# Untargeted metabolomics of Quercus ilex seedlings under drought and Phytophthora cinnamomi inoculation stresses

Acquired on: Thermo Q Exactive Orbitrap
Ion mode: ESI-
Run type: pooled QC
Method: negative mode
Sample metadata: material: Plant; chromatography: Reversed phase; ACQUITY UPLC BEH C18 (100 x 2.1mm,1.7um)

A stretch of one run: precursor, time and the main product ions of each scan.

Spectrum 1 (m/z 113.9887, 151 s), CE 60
# Peak m/z	INTENSITY
68.9958	1000
69.9991	939
113.9890	43

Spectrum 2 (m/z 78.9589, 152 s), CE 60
# Peak m/z	INTENSITY
62.9641	9
78.9591	1000

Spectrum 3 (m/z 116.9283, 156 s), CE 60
# Peak m/z	INTENSITY
73.0295	30
99.9259	880
116.9286	1000

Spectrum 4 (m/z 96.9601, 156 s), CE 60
# Peak m/z	INTENSITY
78.9591	1000
96.9602	37

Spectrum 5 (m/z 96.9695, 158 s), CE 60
# Peak m/z	INTENSITY
78.9591	1000
96.9697	91

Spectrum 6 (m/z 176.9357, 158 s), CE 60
# Peak m/z	INTENSITY
78.9591	1000
158.9254	85
176.9361	64

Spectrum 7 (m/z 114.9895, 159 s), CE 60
# Peak m/z	INTENSITY
68.9958	1000
78.9591	52
97.9314	221

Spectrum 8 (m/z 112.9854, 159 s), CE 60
# Peak m/z	INTENSITY
68.9958	1000

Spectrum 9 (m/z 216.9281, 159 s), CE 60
# Peak m/z	INTENSITY
78.9591	1000
96.9604	66
96.9696	467

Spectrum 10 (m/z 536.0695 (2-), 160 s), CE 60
# Peak m/z	INTENSITY
109.0296	62
123.0455	71
125.0244	60
133.0296	30
145.0296	89
147.0456	47
151.0400	41
159.0450	34
161.0250	56
163.0405	33
173.0246	71
175.0398	54
185.0248	58
201.0188	67
203.0353	64
217.0134	32
229.0143	123
231.0302	66
245.0095	53
245.0817	35
249.0408	100
257.0097	60
275.0203	197
283.9965	66
289.0727	52
299.9917	72
300.9991	1000
302.0038	41
421.0403	44

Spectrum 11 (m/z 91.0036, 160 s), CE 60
# Peak m/z	INTENSITY
71.1039	822
75.5841	1000

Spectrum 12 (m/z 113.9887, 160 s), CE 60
# Peak m/z	INTENSITY
68.9958	1000
69.9991	969
113.9890	47

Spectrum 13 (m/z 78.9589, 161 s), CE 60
# Peak m/z	INTENSITY
62.9642	7
78.9591	1000

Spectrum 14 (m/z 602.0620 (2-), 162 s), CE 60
# Peak m/z	INTENSITY
102.4305	172
116.1102	171
123.0452	216
137.0241	372
145.0300	211
217.1603	183
229.3231	181
249.0417	433
275.0202	589
289.0724	572
300.9994	1000
350.8865	216
467.0287	434
493.0059	529
1083.7914	212

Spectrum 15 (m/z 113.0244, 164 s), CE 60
# Peak m/z	INTENSITY
68.9958	1000

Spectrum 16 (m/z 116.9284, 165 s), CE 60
# Peak m/z	INTENSITY
99.9259	876
116.9286	1000

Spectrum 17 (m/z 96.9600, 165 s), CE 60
# Peak m/z	INTENSITY
78.9591	1000

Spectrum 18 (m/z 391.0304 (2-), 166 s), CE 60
# Peak m/z	INTENSITY
59.0139	68
61.8589	88
62.7477	69
65.9818	72
78.7911	66
91.4584	310
91.4646	158
95.2825	79
124.0168	126
125.0242	148
133.0291	97
133.0589	108
145.0294	197
157.0291	109
167.0000	101
169.0145	248
173.0242	119
186.1815	117
201.0189	135
203.0352	167
229.0146	251
236.7036	105
245.9824	111
268.9946	102
275.0202	392
300.9987	1000
353.0154	116
376.3868	108
527.0329	99
701.0521	134

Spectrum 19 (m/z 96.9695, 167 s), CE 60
# Peak m/z	INTENSITY
78.9591	1000
96.9696	94

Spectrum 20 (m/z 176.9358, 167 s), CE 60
# Peak m/z	INTENSITY
78.9591	1000
158.9255	91
176.9357	60

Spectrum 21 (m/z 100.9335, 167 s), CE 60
# Peak m/z	INTENSITY
59.0138	17
73.0294	49
83.9310	134
100.9336	1000

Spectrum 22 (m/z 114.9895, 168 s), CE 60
# Peak m/z	INTENSITY
68.9958	1000
78.9591	36
97.9314	203

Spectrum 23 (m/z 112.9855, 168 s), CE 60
# Peak m/z	INTENSITY
68.9958	1000

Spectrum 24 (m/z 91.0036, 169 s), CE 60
# Peak m/z	INTENSITY
52.9697	766
55.7407	844
66.1470	707
86.7158	875
88.8552	1000

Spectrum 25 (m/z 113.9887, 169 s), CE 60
# Peak m/z	INTENSITY
68.9958	1000
69.9991	914
113.9890	46

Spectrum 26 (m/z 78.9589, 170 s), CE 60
# Peak m/z	INTENSITY
62.9641	7
78.9591	1000

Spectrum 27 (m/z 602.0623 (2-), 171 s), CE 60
# Peak m/z	INTENSITY
83.0139	106
95.0140	113
109.0294	313
117.0345	106
123.0088	150
123.0449	364
125.0244	293
137.0244	256
145.0297	330
151.0400	167
159.0452	105
161.0237	115
173.0249	174
185.0246	117
187.0400	119
201.0191	148
203.0355	154
203.0721	148
205.0507	139
217.0152	132
229.0139	309
231.0296	127
245.0090	187
245.0816	329
249.0408	307
257.0107	162
273.0049	156
275.0197	662
289.0725	632
298.9845	120
299.9918	219
300.9990	1000
314.0074	143
457.0234	220
467.0242	554
493.0052	459

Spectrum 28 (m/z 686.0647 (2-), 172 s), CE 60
# Peak m/z	INTENSITY
95.0140	239
109.0295	215
117.0343	138
123.0089	388
123.0454	153
125.0245	524
137.0245	261
139.0397	137
145.0301	316
151.0399	140
159.0454	163
161.0250	168
163.0402	122
173.0241	227
175.0405	126
189.0196	132
201.0198	188
203.0353	151
216.0059	125
217.0137	116
229.0143	312
231.0315	167
245.0819	205
248.0314	134
249.0402	284
251.0343	128
257.0094	132
273.0042	235
274.0120	160
275.0190	732
289.0729	504
299.9911	225
300.9980	1000
465.0096	231
467.0293	423
493.0057	388

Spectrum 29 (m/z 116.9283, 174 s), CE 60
# Peak m/z	INTENSITY
99.9259	947
116.9286	1000

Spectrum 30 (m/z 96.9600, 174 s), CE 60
# Peak m/z	INTENSITY
78.9591	1000

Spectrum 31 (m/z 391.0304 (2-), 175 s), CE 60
# Peak m/z	INTENSITY
78.9592	115
91.4590	364
93.7803	63
95.0139	77
107.0140	111
117.0351	140
119.0503	69
119.9456	71
123.0089	94
124.0162	151
125.0243	167
133.0301	70
145.0297	272
147.0447	68
157.0292	83
161.0246	106
163.0401	141
169.0145	267
173.0243	150
175.0396	87
185.0244	86
201.0188	190
203.0350	160
217.0145	71
229.0133	258
245.0083	117
247.0263	65
249.0389	71
257.0091	114
258.0165	94
274.0105	78
275.0192	476
300.9992	1000
302.0050	66
391.0282	87
720.7757	65

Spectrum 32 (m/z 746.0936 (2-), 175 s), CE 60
# Peak m/z	INTENSITY
109.0296	362
117.0346	87
123.0452	321
125.0244	1000
133.0296	143
137.0244	391
145.0296	121
147.0457	87
149.0245	87
151.0403	200
159.0454	109
161.0244	507
163.0405	99
175.0404	164
185.0242	115
187.0403	127
203.0353	122
203.0717	141
229.0146	146
231.0305	107
245.0826	159
249.0398	281
255.0305	168
257.0089	112
273.0045	103
275.0192	323
289.0721	837
298.9831	98
299.9920	191
300.9992	742
340.9939	91
407.0773	515
443.0398	106
467.0255	357
489.0490	116
493.0067	366

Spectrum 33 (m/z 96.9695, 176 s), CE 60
# Peak m/z	INTENSITY
78.9591	1000
96.9697	90

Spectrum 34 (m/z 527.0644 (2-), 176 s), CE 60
# Peak m/z	INTENSITY
91.4576	177
91.4633	142
109.0295	296
122.0375	107
123.0452	237
125.0243	207
137.0243	221
145.0299	129
147.0446	131
149.0248	111
151.0402	128
157.0293	162
159.0452	192
169.0145	105
173.0246	130
175.0398	147
185.0246	111
189.0187	109
201.0204	137
203.0720	162
229.0142	184
245.0081	120
245.0817	215
257.0101	229
275.0191	453
289.0724	336
299.0190	248
299.9900	192
300.9995	1000
314.0079	113
315.0137	333
343.0097	262
382.0255	199
383.0402	105
421.0407	280
728.4286	122

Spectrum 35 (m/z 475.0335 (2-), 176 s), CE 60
# Peak m/z	INTENSITY
95.0140	587
103.7651	91
107.0143	147
117.0345	158
123.0087	770
124.0165	177
125.0244	1000
133.0294	188
145.0299	203
147.0457	119
157.0302	134
158.1664	90
161.0246	195
163.0403	137
169.0148	449
173.0244	215
175.3092	88
185.0251	105
189.0195	234
200.0114	112
201.0189	173
203.0345	161
211.2251	100
229.0144	425
231.0297	141
245.0091	169
257.0084	134
273.0048	139
275.0191	715
297.1549	106
299.0210	110
300.9996	848
303.0168	141
348.9440	91
521.5886	107
700.0286	122

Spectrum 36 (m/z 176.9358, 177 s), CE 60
# Peak m/z	INTENSITY
59.0138	34
78.9591	1000
158.9253	90
176.9358	67

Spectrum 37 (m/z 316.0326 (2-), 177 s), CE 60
# Peak m/z	INTENSITY
60.3791	63
67.0188	91
72.5845	65
78.0111	139
78.9590	273
82.4942	75
91.4617	355
95.0139	343
95.9322	68
102.8024	74
107.0139	257
123.0090	358
124.0165	753
125.0244	1000
127.1566	75
129.0360	84
153.0194	86
161.0246	92
166.9988	104
169.0143	649
177.0199	118
203.0364	96
211.0249	150
229.0143	147
247.8577	178
275.0207	178
300.9993	330
302.5053	105
316.0327	313
407.3717	99

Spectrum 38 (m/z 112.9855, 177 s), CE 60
# Peak m/z	INTENSITY
68.9958	1000

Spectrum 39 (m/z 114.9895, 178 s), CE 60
# Peak m/z	INTENSITY
68.9958	1000
71.0139	31
97.9314	158

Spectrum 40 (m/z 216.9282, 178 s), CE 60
# Peak m/z	INTENSITY
78.9591	1000
96.9696	435
